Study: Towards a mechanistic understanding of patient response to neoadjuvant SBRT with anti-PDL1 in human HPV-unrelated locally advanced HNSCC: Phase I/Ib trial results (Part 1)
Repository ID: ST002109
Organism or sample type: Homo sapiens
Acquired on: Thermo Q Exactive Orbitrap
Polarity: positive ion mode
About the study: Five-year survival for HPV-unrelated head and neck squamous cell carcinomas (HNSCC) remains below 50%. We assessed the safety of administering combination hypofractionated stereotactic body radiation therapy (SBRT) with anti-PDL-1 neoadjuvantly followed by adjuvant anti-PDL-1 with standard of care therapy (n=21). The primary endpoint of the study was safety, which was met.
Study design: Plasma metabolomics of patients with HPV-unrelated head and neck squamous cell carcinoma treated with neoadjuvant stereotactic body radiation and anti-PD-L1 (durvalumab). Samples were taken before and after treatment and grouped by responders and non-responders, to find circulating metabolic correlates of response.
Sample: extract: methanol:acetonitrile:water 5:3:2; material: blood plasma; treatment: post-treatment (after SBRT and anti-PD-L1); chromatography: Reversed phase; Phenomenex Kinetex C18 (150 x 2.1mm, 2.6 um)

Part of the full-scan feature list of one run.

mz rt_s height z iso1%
632.190 2 2.8e4 - -
226.012 3 2.7e4 - -
202.107 3 2.7e4 - -
521.118 4 2.7e4 - -
186.112 4 2.5e4 - -
171.065 4 2.2e4 - -
89.072 5 2.9e4 - -
241.998 6 3.5e4 - -
125.043 6 3.3e4 - -
301.141 6 2.8e4 - -
181.072 6 2.6e4 - -
95.050 6 2.2e4 - -
100.012 6 2.7e4 - -
241.179 7 3.6e4 - -
113.096 7 3.4e4 - -
152.100 7 3.0e4 - -
203.052 8 3.8e4 - -
76.077 8 3.2e4 - -
195.102 8 2.6e4 - -
200.092 8 2.4e4 - -
521.118 8 2.7e4 - -
100.025 8 2.6e4 - -
100.510 9 2.8e4 - -
72.938 9 2.3e4 - -
159.962 9 2.8e4 - -
155.998 9 2.4e4 - -
115.070 10 2.9e4 - -
70.013 10 3.3e4 - -
145.041 10 2.5e4 - -
159.065 12 3.0e4 - -
115.087 12 2.8e4 - -
485.112 12 2.7e4 - -
69.071 12 2.6e4 - -
117.960 12 2.5e4 - -
205.107 13 2.8e4 - -
214.988 13 2.8e4 - -
269.247 13 2.6e4 - -
169.998 13 2.6e4 - -
216.123 13 2.5e4 - -
143.959 13 2.5e4 - -
129.979 13 2.4e4 - -
73.066 13 2.4e4 - -
466.128 13 2.4e4 - -
263.149 13 3.1e4 - -
138.986 13 2.8e4 - -
462.146 13 2.7e4 - -
374.097 13 2.4e4 - -
144.048 13 2.1e4 - -
184.961 14 2.3e4 - -
100.510 16 2.9e4 - -
119.082 16 2.4e4 - -
131.534 16 3.5e4 - -
686.179 17 2.0e4 - -
216.123 18 3.1e4 - -
151.087 18 2.5e4 - -
239.200 18 2.3e4 - -
192.062 18 2.4e4 - -
247.096 18 3.2e4 - -
201.076 18 2.9e4 - -
374.097 18 2.9e4 - -
613.162 18 2.9e4 - -
297.242 18 2.8e4 - -
462.146 18 2.7e4 - -
171.065 18 2.7e4 - -
263.149 18 2.5e4 - -
215.164 18 2.5e4 - -
301.141 18 2.3e4 - -
196.097 19 3.2e4 - -
179.107 19 2.9e4 - -
145.041 19 2.8e4 - -
94.066 19 2.7e4 - -
150.055 19 2.5e4 - -
521.118 19 2.5e4 - -
202.107 19 2.4e4 - -
113.096 19 3.1e4 - -
217.107 19 2.9e4 - -
658.225 19 2.1e4 - -
186.112 20 2.5e4 - -
212.003 20 2.8e4 - -
233.982 20 3.2e4 - -
190.144 20 2.6e4 - -
159.962 20 2.3e4 - -
88.113 21 3.5e4 - -
109.076 21 3.3e4 - -
182.093 21 3.0e4 - -
126.046 21 3.0e4 - -
190.003 21 2.7e4 - -
447.099 21 2.7e4 - -
115.070 21 2.6e4 - -
138.986 21 2.2e4 - -
115.095 21 2.1e4 - -
112.067 21 2.9e4 - -
161.050 21 2.6e4 - -
269.247 21 2.6e4 - -
200.092 22 2.7e4 - -
70.013 22 3.0e4 - -
297.242 22 2.5e4 - -
203.052 24 3.7e4 - -
85.040 24 3.3e4 - -
166.097 24 2.9e4 - -
